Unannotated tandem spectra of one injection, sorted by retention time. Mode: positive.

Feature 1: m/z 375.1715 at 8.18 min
210.123 7
292.252 12
293.290 100
302.310 48
358.327 84

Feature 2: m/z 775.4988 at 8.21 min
398.242 59
399.245 100
400.248 59

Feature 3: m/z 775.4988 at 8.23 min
398.346 61
399.321 100
400.283 58
400.944 2

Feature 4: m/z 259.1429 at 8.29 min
116.080 6
123.074 2
127.019 1
131.047 2
133.063 3
135.090 2
137.066 12
143.038 2
145.107 3
147.083 11
149.001 10
157.146 3
159.119 7
161.147 12
162.937 3
165.107 4
171.127 2
173.105 8
175.137 17
181.119 3
185.121 9
187.144 5
189.126 4
199.108 10
201.134 6
203.034 34
213.129 2
215.185 18
217.071 75
218.091 3
223.142 4
227.178 2
231.176 15
240.209 11
241.148 100
242.129 3

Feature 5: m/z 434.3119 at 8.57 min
106.102 4
109.948 3
155.875 3
195.996 3
226.048 3
274.315 3
329.264 3
350.244 9
356.771 3
358.375 3
375.252 4
376.260 100
416.289 10
424.728 3
431.204 3
434.313 45

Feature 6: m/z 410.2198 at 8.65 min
123.016 5
156.118 8
171.110 4
180.001 4
206.043 5
243.109 7
254.148 4
261.110 5
267.217 6
275.120 4
297.249 9
309.298 37
310.310 5
311.751 7
320.133 5
321.256 9
323.360 4
324.146 5
326.194 30
327.141 50
328.155 6
336.185 67
337.211 9
349.202 4
350.371 17
352.353 22
357.367 22
364.238 5
373.165 4
374.200 16
375.296 11
378.258 12
391.307 31
392.241 100
393.175 59
395.300 25

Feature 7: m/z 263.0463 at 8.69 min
109.072 4
113.067 5
123.076 5
125.101 2
135.089 8
137.076 4
139.011 3
141.027 92
149.113 9
150.081 3
152.927 3
161.098 2
162.201 2
163.121 6
167.023 3
175.120 3
177.074 5
187.199 3
189.124 7
191.149 5
193.174 3
202.239 2
203.135 6
205.213 9
206.167 7
207.148 7
216.194 4
217.209 37
219.129 3
221.276 6
230.073 2
231.232 2
235.177 4
244.153 18
245.173 100
246.022 2

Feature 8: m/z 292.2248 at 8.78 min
135.029 1
145.119 1
149.040 4
150.065 2
156.083 4
159.031 3
163.111 3
165.069 2
166.067 4
168.038 1
170.053 5
173.139 3
177.155 3
180.160 3
184.143 2
185.174 1
191.128 1
194.099 2
205.192 1
208.112 2
209.132 2
210.079 2
215.222 2
219.259 2
222.271 1
229.176 2
234.164 1
236.225 2
239.201 8
245.252 1
256.203 1
257.146 16
260.168 1
273.277 2
274.153 37
275.176 100

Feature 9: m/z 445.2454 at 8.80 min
239.014 3
246.981 4
271.247 4
275.989 3
282.250 3
285.099 3
292.272 3
293.309 5
303.085 2
311.311 4
312.277 3
341.161 7
343.405 5
349.283 2
359.148 3
360.199 5
371.391 6
376.277 3
377.301 3
383.385 4
384.448 3
385.356 8
387.447 7
388.409 2
389.400 6
401.435 5
403.306 3
409.198 4
410.418 4
417.432 3
419.303 5
426.494 7
427.462 35
428.350 18
429.250 100
436.699 17

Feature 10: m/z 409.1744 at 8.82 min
138.168 4
140.173 5
156.105 11
205.036 11
209.073 11
242.258 4
253.169 4
255.177 6
277.111 7
279.252 5
293.294 12
306.222 8
307.091 7
308.208 10
310.344 12
326.235 8
327.178 15
334.286 5
336.198 8
348.310 5
349.294 19
350.264 6
351.281 13
352.249 9
363.278 14
364.245 7
367.219 11
373.361 11
374.392 7
375.353 6
377.441 5
390.213 24
391.319 85
392.276 63
393.371 16
394.321 100

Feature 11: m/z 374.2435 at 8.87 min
123.138 8
140.166 5
158.961 5
163.170 6
183.180 6
193.041 6
213.176 5
228.257 5
255.178 6
267.188 9
269.276 11
271.122 5
277.084 5
290.162 73
291.263 11
297.343 7
298.344 8
300.241 14
311.168 14
313.797 11
315.283 14
316.278 50
317.178 5
318.231 32
319.223 100
328.386 11
329.398 11
336.309 11
339.388 11
341.229 5
342.320 5
344.307 6
355.323 56
356.253 68
357.323 77
365.890 8

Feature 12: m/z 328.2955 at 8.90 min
91.054 6
98.984 10
105.033 21
106.037 10
107.088 4
137.892 4
148.155 4
149.060 35
150.063 28
177.090 6
179.104 37
180.108 24
193.121 7
194.122 5
203.173 4
205.086 63
206.090 100
207.944 4
215.211 7
220.005 5
223.285 4
226.886 16
239.163 9
240.165 12
287.076 5
310.153 47
310.277 9
311.238 9
313.041 6

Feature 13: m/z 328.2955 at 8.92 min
133.952 4
148.986 16
149.996 17
175.130 6
179.114 6
180.132 6
181.083 4
195.957 5
199.149 6
202.242 5
205.110 40
206.057 62
207.167 5
208.134 16
209.147 12
214.148 5
227.048 5
239.200 4
240.180 21
243.109 4
251.002 6
252.123 10
252.987 13
254.256 4
265.199 5
269.104 5
270.209 5
272.293 4
275.204 7
292.279 21
293.354 8
294.359 32
296.354 6
300.325 6
310.245 99
311.191 100

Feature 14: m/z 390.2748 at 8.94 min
136.993 3
149.194 4
151.154 3
194.134 3
209.233 7
210.132 4
223.180 5
258.134 3
261.242 4
276.061 3
278.216 4
288.233 3
292.324 10
293.300 36
302.296 12
303.265 5
304.256 3
306.287 23
307.216 31
308.205 11
315.343 6
316.289 28
317.330 6
318.168 4
330.236 10
332.321 7
333.386 20
334.226 49
340.268 3
346.197 4
348.318 9
358.214 5
362.323 10
372.267 100
373.320 24
381.310 4

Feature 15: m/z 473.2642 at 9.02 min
224.956 8
249.020 8
255.217 8
257.074 9
266.124 6
295.200 10
297.186 7
299.167 10
303.083 10
309.230 7
311.344 10
313.193 8
317.292 7
339.106 7
353.274 12
357.219 8
359.285 6
370.283 8
374.371 100
384.313 6
387.275 7
388.291 11
391.247 18
399.335 14
412.968 19
415.270 37
417.314 17
428.478 18
430.310 9
437.362 29
438.212 10
441.241 8
454.442 25
455.445 95
456.284 48
464.707 11

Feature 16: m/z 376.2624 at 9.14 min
98.084 2
209.163 14
210.126 2
219.028 2
263.038 4
264.100 2
270.311 3
274.311 1
275.217 4
291.301 2
292.210 8
293.206 100
294.284 2
302.180 63
316.263 2
319.124 69
320.136 66
330.070 2
331.310 3
333.370 1
340.266 1
343.315 2
344.263 1
358.302 75
359.226 10

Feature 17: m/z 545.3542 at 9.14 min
119.869 6
119.871 5
120.992 8
132.918 5
249.243 6
321.107 26
322.109 18
323.104 76
333.100 14
363.076 11
404.198 22
413.289 9
419.719 6
445.156 17
446.155 42
485.342 26
510.275 44
511.272 100

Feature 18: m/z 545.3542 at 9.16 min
194.944 9
239.217 8
281.145 5
305.216 11
363.238 11
364.407 16
365.342 5
374.120 6
389.417 6
390.248 6
402.942 8
404.339 19
413.329 23
425.383 6
429.330 11
445.353 27
446.188 83
447.313 14
450.377 6
451.429 12
455.403 9
460.186 17
461.238 6
469.433 10
471.473 9
485.319 35
487.328 25
489.354 5
498.411 11
509.397 19
510.532 19
511.367 100
512.443 30
517.388 10
527.404 49
528.448 19

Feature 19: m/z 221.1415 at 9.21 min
81.039 1
95.088 5
99.127 9
101.003 1
104.957 2
109.047 8
110.104 1
117.120 2
121.078 3
123.128 9
133.081 4
135.048 13
147.115 5
149.102 6
150.153 2
151.118 6
153.160 2
161.139 5
163.204 19
165.027 30
166.876 4
175.175 13
177.127 3
179.134 4
184.175 5
185.108 5
193.099 8
203.044 100

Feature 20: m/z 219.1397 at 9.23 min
95.123 2
97.074 6
99.073 6
101.013 3
107.018 4
119.072 2
121.098 3
123.103 2
133.013 2
134.993 36
140.975 2
145.171 4
147.112 6
149.075 49
158.051 3
159.153 12
159.873 2
161.161 16
163.069 21
171.119 2
173.093 3
175.102 16
177.140 18
178.069 10
183.109 4
191.193 22
201.114 100
202.120 3

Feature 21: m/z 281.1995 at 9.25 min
95.095 4
99.026 2
107.118 3
109.112 4
119.146 3
121.039 3
123.032 8
125.041 3
135.104 6
137.159 3
149.181 5
151.180 4
155.111 3
161.138 3
165.214 4
167.070 4
175.157 3
179.070 6
183.132 3
193.125 9
197.024 5
203.245 2
207.188 6
219.219 3
221.168 9
223.100 11
225.183 4
227.245 3
235.286 8
239.231 4
245.231 34
246.226 6
249.228 3
253.245 3
263.218 100
264.199 22

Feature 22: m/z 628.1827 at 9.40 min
235.076 1
253.307 1
270.177 1
271.217 1
279.287 2
341.293 16
342.342 5
359.179 1
376.167 2
395.370 3
429.328 4
456.736 2
461.394 1
488.461 2
515.524 1
516.449 3
551.191 1
565.579 3
567.651 1
568.422 1
569.676 2
570.493 1
584.807 1
593.607 1
605.835 1
609.771 1
610.609 12
611.247 100

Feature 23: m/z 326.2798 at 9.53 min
127.093 3
135.057 2
137.972 6
138.939 2
140.072 4
149.079 6
153.028 2
164.924 2
167.149 4
175.023 2
179.167 4
189.124 3
192.094 3
205.095 12
206.180 3
207.080 2
228.137 2
231.121 3
238.250 5
241.187 3
243.221 2
249.092 43
251.117 11
253.195 6
266.325 5
280.178 9
281.259 5
284.346 3
290.283 8
291.273 9
294.300 7
298.198 3
299.288 3
307.197 2
308.259 100
309.302 43

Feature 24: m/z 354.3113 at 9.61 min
103.009 100
121.139 2
125.129 2
136.992 2
152.146 3
163.115 1
175.072 43
184.177 1
185.098 1
194.141 9
196.082 2
208.135 2
215.000 1
222.030 2
232.202 3
240.200 3
244.168 1
248.197 1
252.216 2
269.147 13
270.112 20
279.331 2
280.272 2
284.183 1
285.073 2
291.247 2
293.165 2
294.286 3
295.327 3
308.347 1
310.253 2
312.752 2
313.388 1
326.296 2
336.244 28
337.334 22

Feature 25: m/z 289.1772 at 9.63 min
88.120 20
89.024 4
106.088 80
107.115 12
135.073 6
149.087 19
151.098 3
159.138 4
165.140 5
167.118 12
171.206 14
173.099 2
177.112 5
179.204 4
187.105 5
191.138 4
197.088 3
201.184 7
205.078 9
211.161 6
217.190 3
227.208 47
228.200 14
229.169 6
231.280 16
233.167 15
239.256 3
243.235 34
244.103 3
247.189 3
253.200 11
259.143 7
261.236 27
270.232 8
271.195 100
272.179 22

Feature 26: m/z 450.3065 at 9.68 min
178.186 1
249.061 1
265.215 1
282.150 1
292.309 2
338.210 1
348.239 3
363.370 1
365.297 6
376.416 3
377.428 8
387.103 2
390.283 5
392.280 100
393.190 7
394.185 17
402.390 1
405.392 2
407.309 2
414.496 2
415.359 3
432.306 15
433.350 6
438.044 2

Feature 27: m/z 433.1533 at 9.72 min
147.186 2
158.935 3
186.985 2
193.005 1
205.059 1
215.139 12
222.970 11
225.067 2
226.929 3
245.019 14
271.264 5
279.052 30
280.135 1
320.990 39
322.907 2
333.729 1
335.238 17
375.215 2
376.257 4
377.090 100
377.997 1
379.231 1
387.121 5
388.229 6
397.329 2
414.380 2
415.302 7
416.310 3
424.839 2

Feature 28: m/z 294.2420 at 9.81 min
93.070 1
95.086 1
107.085 1
109.101 1
111.081 1
119.086 1
121.101 2
125.096 1
127.112 1
133.102 2
135.117 3
139.112 1
147.117 2
149.133 2
151.112 2
154.124 1
159.117 1
161.132 1
163.112 1
165.128 2
167.143 1
175.148 1
179.144 3
187.148 1
193.160 1
205.159 1
219.175 1
221.191 1
231.212 2
241.195 3
248.210 1
249.222 4
259.206 8
276.233 3
277.217 61
294.241 100

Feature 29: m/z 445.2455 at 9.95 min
139.070 2
179.113 3
205.194 2
221.056 2
230.182 6
255.249 2
262.130 3
271.169 4
277.268 7
295.176 2
315.367 2
327.238 2
341.086 11
342.237 2
349.311 2
357.226 3
360.385 7
363.241 3
369.386 2
371.302 4
376.387 2
382.281 2
385.294 4
389.226 3
391.269 2
399.382 3
401.346 2
402.364 2
409.320 9
410.348 2
412.451 2
415.332 2
426.342 7
427.281 22
429.070 100
437.005 11

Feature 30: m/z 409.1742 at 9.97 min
100.126 3
123.087 5
136.994 3
140.077 28
193.109 4
265.305 5
291.143 6
306.344 7
307.182 3
308.351 10
309.285 12
310.365 4
319.251 3
321.283 5
322.345 4
331.380 3
332.377 5
335.277 5
336.216 8
348.176 5
349.350 28
350.280 9
351.319 30
352.191 19
353.253 11
363.393 17
364.721 7
367.434 6
373.332 11
374.354 9
376.298 3
377.452 6
379.975 7
390.332 33
391.307 100
392.391 26

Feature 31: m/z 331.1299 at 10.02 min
82.984 8
101.090 4
130.035 3
149.051 3
165.117 1
174.944 74
177.042 2
181.014 6
209.154 4
227.052 12
229.186 1
230.998 43
244.955 1
246.099 1
247.141 4
253.041 2
255.008 2
267.235 2
269.245 1
270.184 12
271.199 10
273.209 3
275.045 100
276.104 1
277.159 2
283.138 2
285.180 2
287.218 1
292.256 1
295.171 3
296.259 1
301.203 3
303.170 2
312.336 8
313.200 17
314.226 3

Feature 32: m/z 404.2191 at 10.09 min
98.122 28
98.853 26
100.913 25
221.782 24
233.117 100
291.153 24
292.203 36
299.977 31
320.164 45
320.197 67
332.159 39
344.157 60
349.060 40
376.265 53
386.207 22
386.277 41

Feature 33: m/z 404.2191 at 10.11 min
109.048 7
149.160 10
154.034 7
167.215 6
171.012 5
207.192 9
209.220 5
233.053 25
249.184 6
278.206 11
284.336 6
285.305 8
302.345 6
303.193 5
304.279 6
306.367 6
318.371 7
319.300 24
320.227 13
321.161 5
326.360 9
330.356 6
332.154 35
334.328 6
341.262 10
342.260 5
344.259 31
345.267 10
346.240 5
347.260 12
349.126 7
376.303 35
385.289 14
386.376 100
387.341 49
389.432 5

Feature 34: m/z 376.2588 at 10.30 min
138.032 1
181.057 1
209.100 12
210.142 1
219.147 2
229.163 1
259.137 3
264.011 3
269.300 1
273.231 1
274.236 4
275.180 8
284.283 2
288.258 1
291.174 17
292.136 18
293.154 100
294.177 4
302.194 47
303.204 3
306.190 7
306.900 2
316.249 4
317.241 3
318.219 45
319.121 40
320.089 80
332.313 2
334.218 2
339.974 3
344.267 2
348.395 2
357.344 3
358.263 67
359.227 7
366.826 1

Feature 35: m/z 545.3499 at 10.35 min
169.131 13
193.082 14
199.034 18
249.818 57
255.216 16
268.227 19
278.191 19
283.337 12
302.026 16
311.280 14
319.269 14
329.185 30
345.143 15
366.322 14
375.223 12
403.399 22
417.376 17
425.247 15
432.161 24
433.421 33
443.390 30
447.301 24
461.396 30
467.993 15
469.450 31
483.311 27
485.320 39
487.251 43
488.306 26
502.160 14
509.622 66
517.894 15
527.471 100
528.323 47
529.159 13
536.423 19

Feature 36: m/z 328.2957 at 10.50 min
98.984 3
105.033 50
106.037 24
127.831 2
134.019 2
149.060 5
150.062 3
153.071 2
154.073 5
163.102 2
177.055 7
177.089 2
178.058 5
178.096 2
205.086 54
206.090 88
226.886 6
230.106 5
233.037 5
234.040 11
252.049 5
270.307 2
282.121 4
292.225 40
292.296 2
300.203 2
300.232 2
310.069 2
310.152 100
310.221 2
315.895 2
326.205 5

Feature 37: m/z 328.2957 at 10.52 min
105.020 7
105.972 4
122.963 1
127.036 3
148.954 4
170.150 3
172.072 1
175.065 2
201.159 2
204.995 29
206.058 47
208.159 1
209.104 34
222.000 2
244.253 1
251.005 3
251.924 2
253.033 6
254.231 1
257.275 1
266.120 1
268.172 3
270.017 6
283.145 3
286.271 4
292.224 40
293.262 3
296.325 1
298.223 1
299.235 1
310.179 100
311.149 21

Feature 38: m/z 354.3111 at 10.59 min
87.053 3
102.973 100
104.911 1
109.041 2
118.997 2
136.058 1
142.174 1
148.970 1
165.059 2
173.805 2
175.042 54
180.235 1
194.111 13
195.079 2
212.105 1
231.272 1
234.264 2
238.182 2
240.183 2
243.220 1
252.070 1
266.967 7
269.010 2
282.260 3
295.349 2
296.224 1
308.281 2
311.182 5
316.315 3
318.313 1
319.182 2
322.346 1
323.339 1
336.279 29
337.300 27
344.753 2

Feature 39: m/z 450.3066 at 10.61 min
376.459 2
377.437 1
390.287 2
392.321 100
393.240 4
394.174 12
414.472 2
415.426 1
431.464 2
432.395 14
433.436 2

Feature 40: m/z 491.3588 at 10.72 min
100.112 54
308.197 63
374.244 40
392.255 100

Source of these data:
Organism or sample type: Homo sapiens
Mass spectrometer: LTQ Orbitrap Velos
Study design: Human Calu-3 2B4 lung cells were mock-treated or infected with MERS-CoV variants (icMERS, RFP-reporter, and deletion mutants delta16, delta35, delta4b) and sampled over a time course. Lipid extracts were analysed to study the host lipidome response to infection.
Preparation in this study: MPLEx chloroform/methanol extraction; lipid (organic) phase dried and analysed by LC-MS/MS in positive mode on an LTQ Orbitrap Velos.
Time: 7 hours
Method: lipidomics, positive mode
Material: Calu-3 2B4 cells
Treatment: icMERS-CoV infection
Dataset: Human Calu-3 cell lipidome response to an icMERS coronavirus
